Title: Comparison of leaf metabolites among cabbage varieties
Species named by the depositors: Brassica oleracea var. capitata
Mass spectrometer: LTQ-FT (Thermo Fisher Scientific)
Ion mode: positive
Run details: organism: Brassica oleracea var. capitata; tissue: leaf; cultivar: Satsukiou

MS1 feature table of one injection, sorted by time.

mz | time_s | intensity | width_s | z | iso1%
1126.048 | 356 | 5.3e3 | 20 | - | -
822.412 | 356 | 5.1e3 | 25 | - | -
382.030 | 356 | 4.7e3 | 16 | - | -
223.454 | 356 | 4.2e3 | 11 | - | -
307.994 | 357 | 4.7e4 | 8 | 1 | 11
313.992 | 357 | 1.5e4 | 8 | - | -
311.987 | 357 | 1.0e4 | 10 | - | -
1080.889 | 357 | 9.4e3 | 8 | - | -
1220.570 | 357 | 6.2e3 | 14 | - | -
1217.464 | 357 | 5.6e3 | 12 | - | -
818.365 | 357 | 4.9e3 | 11 | 2 | 115
308.977 | 357 | 4.7e3 | 14 | - | -
267.954 | 357 | 4.2e3 | 14 | - | -
1114.556 | 359 | 3.2e4 | 10 | 2 | 109
641.272 | 359 | 3.0e4 | 10 | - | -
834.411 | 359 | 2.7e4 | 10 | 2 | 95
829.391 | 359 | 2.0e4 | 10 | - | -
811.342 | 359 | 1.8e4 | 8 | - | -
309.986 | 359 | 1.7e4 | 6 | - | -
821.911 | 359 | 1.6e4 | 10 | - | -
269.948 | 359 | 1.6e4 | 6 | - | -
657.267 | 359 | 1.4e4 | 11 | - | -
810.977 | 359 | 1.3e4 | 14 | - | -
579.271 | 359 | 1.3e4 | 10 | - | -
1218.522 | 359 | 1.3e4 | 10 | - | -
1080.558 | 359 | 1.2e4 | 11 | - | -
1124.723 | 359 | 1.2e4 | 24 | - | -
608.267 | 359 | 1.1e4 | 8 | - | -
608.275 | 359 | 9.9e3 | 10 | - | -
829.893 | 359 | 7.8e3 | 14 | - | -
1081.223 | 359 | 7.0e3 | 11 | - | -
1124.536 | 359 | 6.0e3 | 20 | - | -
1233.552 | 359 | 5.8e3 | 19 | - | -
1123.053 | 359 | 5.6e3 | 12 | - | -
1118.657 | 359 | 4.7e3 | 12 | - | -
613.276 | 359 | 4.4e3 | 19 | - | -
1101.616 | 370 | 6.7e3 | 11 | - | -
281.075 | 372 | 4.5e4 | 6 | - | -
385.170 | 372 | 2.3e4 | 6 | - | -
152.037 | 372 | 1.9e4 | 7 | - | -
361.134 | 372 | 1.9e4 | 12 | - | -
177.059 | 372 | 1.8e4 | 10 | - | -
177.061 | 372 | 1.7e4 | 10 | - | -
223.451 | 373 | 9.4e3 | 8 | - | -
377.041 | 375 | 3.3e4 | 7 | - | -
556.167 | 375 | 3.3e4 | 7 | - | -
379.037 | 375 | 1.7e4 | 11 | - | -
380.032 | 376 | 4.6e4 | 10 | - | -
177.062 | 378 | 4.2e4 | 13 | - | -
1189.433 | 378 | 3.1e4 | 7 | - | -
152.038 | 378 | 1.5e4 | 10 | - | -
282.087 | 378 | 1.3e4 | 8 | - | -
174.076 | 380 | 2.8e4 | 9 | - | -
1140.653 | 380 | 2.5e4 | 15 | - | -
519.191 | 380 | 1.3e4 | 12 | - | -
446.186 | 383 | 4.3e4 | 11 | - | -
475.177 | 383 | 4.0e4 | 22 | - | -
618.224 | 383 | 3.4e4 | 5 | - | -
476.160 | 383 | 3.2e4 | 33 | - | -
462.181 | 383 | 2.4e4 | 20 | - | -
494.138 | 383 | 2.3e4 | 11 | - | -
723.162 | 383 | 2.3e4 | 20 | - | -
490.194 | 383 | 1.8e4 | 14 | - | -
381.069 | 385 | 3.8e4 | 22 | - | -
780.288 | 385 | 3.3e4 | 8 | - | -
702.252 | 385 | 3.0e4 | 15 | - | -
864.319 | 385 | 2.7e4 | 16 | - | -
723.181 | 385 | 2.4e4 | 21 | - | -
1178.385 | 385 | 2.2e4 | 17 | - | -
157.095 | 385 | 1.4e4 | 8 | - | -
494.172 | 385 | 8.1e3 | 15 | - | -
1027.354 | 388 | 4.7e4 | 6 | - | -
1386.497 | 388 | 4.5e4 | 9 | 1 | 72
702.234 | 388 | 3.7e4 | 15 | - | -
379.038 | 388 | 2.5e4 | 15 | - | -
522.184 | 388 | 1.4e4 | 14 | - | -
490.185 | 390 | 2.8e4 | 6 | - | -
365.105 | 390 | 1.4e4 | 14 | - | -
707.221 | 391 | 3.0e4 | 15 | - | -
147.076 | 391 | 2.7e4 | 6 | - | -
377.041 | 394 | 4.0e4 | 22 | - | -
432.171 | 394 | 3.6e4 | 17 | - | -
249.206 | 394 | 2.6e4 | 15 | - | -
783.217 | 394 | 2.6e4 | 18 | - | -
489.177 | 394 | 1.2e4 | 22 | - | -
965.330 | 396 | 3.4e4 | 9 | - | -
335.061 | 396 | 2.4e4 | 6 | - | -
986.258 | 396 | 2.0e4 | 9 | - | -
222.097 | 396 | 1.9e4 | 6 | - | -
266.232 | 397 | 2.6e4 | 12 | - | -
361.144 | 397 | 1.2e4 | 14 | - | -
236.184 | 400 | 3.2e4 | 26 | - | -
381.035 | 400 | 1.6e4 | 25 | - | -
610.260 | 400 | 1.2e4 | 20 | - | -
147.076 | 402 | 3.3e4 | 19 | - | -
441.110 | 402 | 2.4e4 | 7 | - | -
244.093 | 402 | 2.3e4 | 7 | - | -
324.207 | 402 | 1.0e4 | 9 | - | -
381.085 | 403 | 1.2e4 | 19 | - | -
376.090 | 403 | 1.0e4 | 17 | - | -
308.000 | 403 | 1.0e4 | 11 | - | -
609.256 | 405 | 4.7e4 | 18 | - | -
1139.651 | 405 | 4.4e4 | 20 | 1 | 71
242.076 | 405 | 3.4e4 | 5 | - | -
609.291 | 405 | 2.8e4 | 18 | - | -
810.900 | 405 | 2.4e4 | 14 | - | -
376.042 | 405 | 2.2e4 | 20 | - | -
263.011 | 405 | 1.7e4 | 8 | - | -
294.263 | 405 | 1.6e4 | 20 | - | -
380.022 | 405 | 1.1e4 | 20 | - | -
487.069 | 405 | 1.1e4 | 8 | - | -
1101.619 | 405 | 9.9e3 | 14 | - | -
266.232 | 407 | 3.3e4 | 10 | - | -
249.206 | 407 | 2.9e4 | 13 | - | -
263.014 | 407 | 2.8e4 | 14 | - | -
1094.360 | 407 | 2.7e4 | 6 | - | -
242.083 | 407 | 1.9e4 | 11 | - | -
609.302 | 407 | 1.6e4 | 22 | - | -
242.089 | 407 | 1.6e4 | 6 | - | -
382.029 | 407 | 1.5e4 | 14 | - | -
263.018 | 407 | 9.6e3 | 10 | - | -
811.418 | 408 | 4.7e4 | 16 | - | -
810.373 | 408 | 2.3e4 | 20 | 2 | 75
811.918 | 408 | 2.3e4 | 10 | - | -
235.184 | 410 | 9.0e3 | 11 | - | -
1103.701 | 414 | 3.2e4 | 26 | - | -
308.094 | 421 | 3.1e4 | 10 | - | -
379.038 | 423 | 4.5e4 | 42 | - | -
249.206 | 425 | 2.5e4 | 15 | - | -
280.085 | 425 | 2.1e4 | 12 | - | -
360.149 | 429 | 2.8e4 | 13 | - | -
235.183 | 429 | 1.5e4 | 14 | - | -
266.232 | 431 | 2.1e4 | 9 | - | -
147.076 | 433 | 2.1e4 | 21 | - | -
376.046 | 435 | 1.3e4 | 20 | - | -
236.184 | 437 | 3.7e4 | 29 | - | -
1139.650 | 437 | 3.1e4 | 40 | - | -
251.069 | 437 | 1.5e4 | 10 | - | -
810.397 | 441 | 3.4e4 | 63 | - | -
235.176 | 441 | 3.0e4 | 148 | - | -
811.376 | 441 | 1.5e4 | 69 | - | -
610.295 | 441 | 9.9e3 | 46 | - | -
294.263 | 443 | 1.7e4 | 17 | - | -
359.747 | 443 | 1.4e4 | 10 | - | -
1140.653 | 447 | 2.3e4 | 32 | - | -
224.185 | 447 | 1.3e4 | 19 | - | -
242.087 | 447 | 1.2e4 | 28 | - | -
360.150 | 450 | 4.2e4 | 37 | - | -
625.275 | 450 | 1.6e4 | 51 | - | -
410.037 | 450 | 1.1e4 | 15 | - | -
198.097 | 450 | 1.0e4 | 30 | - | -
612.207 | 455 | 2.4e4 | 47 | - | -
325.112 | 455 | 1.8e4 | 15 | - | -
473.070 | 455 | 1.0e4 | 13 | - | -
1118.642 | 455 | 9.4e3 | 28 | - | -
266.232 | 457 | 4.0e4 | 57 | - | -
236.184 | 457 | 3.1e4 | 34 | - | -
1123.676 | 457 | 1.9e4 | 39 | - | -
308.000 | 457 | 1.2e4 | 45 | - | -
810.452 | 457 | 6.6e3 | 17 | 2 | 69
249.205 | 459 | 2.6e4 | 8 | - | -
611.287 | 461 | 2.7e4 | 303 | - | -
309.997 | 461 | 8.5e3 | 58 | - | -
379.043 | 461 | 4.2e3 | 15 | - | -
150.058 | 463 | 2.1e4 | 17 | - | -
382.029 | 463 | 1.7e4 | 7 | - | -
469.353 | 463 | 1.6e4 | 18 | - | -
610.210 | 463 | 1.5e4 | 22 | - | -
377.032 | 463 | 9.6e3 | 131 | - | -
360.141 | 463 | 7.2e3 | 47 | - | -
381.035 | 465 | 2.3e4 | 33 | - | -
818.412 | 465 | 1.6e4 | 45 | - | -
378.017 | 465 | 4.5e3 | 24 | - | -
359.752 | 468 | 1.2e4 | 15 | - | -
325.113 | 468 | 9.3e3 | 25 | - | -
249.206 | 470 | 2.3e4 | 66 | - | -
294.264 | 470 | 1.3e4 | 45 | - | -
379.038 | 472 | 4.5e4 | 71 | 1 | 14
359.743 | 472 | 8.4e3 | 15 | - | -
1102.621 | 472 | 7.6e3 | 49 | - | -
210.060 | 474 | 2.2e4 | 6 | - | -
540.946 | 476 | 2.7e4 | 53 | - | -
230.990 | 476 | 1.6e4 | 10 | - | -
198.185 | 476 | 1.2e4 | 25 | - | -
249.202 | 476 | 6.1e3 | 44 | - | -
409.019 | 478 | 1.6e4 | 11 | - | -
391.284 | 478 | 1.0e4 | 35 | - | -
1118.638 | 479 | 1.1e4 | 29 | - | -
195.087 | 482 | 1.0e4 | 41 | - | -
1495.823 | 484 | 1.3e4 | 58 | - | -
236.184 | 486 | 3.1e4 | 63 | - | -
381.035 | 486 | 1.5e4 | 26 | - | -
540.611 | 488 | 2.9e4 | 75 | - | -
310.113 | 488 | 1.5e4 | 8 | - | -
409.019 | 492 | 3.3e4 | 24 | - | -
437.972 | 492 | 3.2e4 | 14 | - | -
329.006 | 492 | 9.8e3 | 50 | - | -
402.087 | 494 | 3.1e4 | 9 | - | -
230.990 | 494 | 3.0e4 | 10 | - | -
382.029 | 494 | 1.3e4 | 33 | - | -
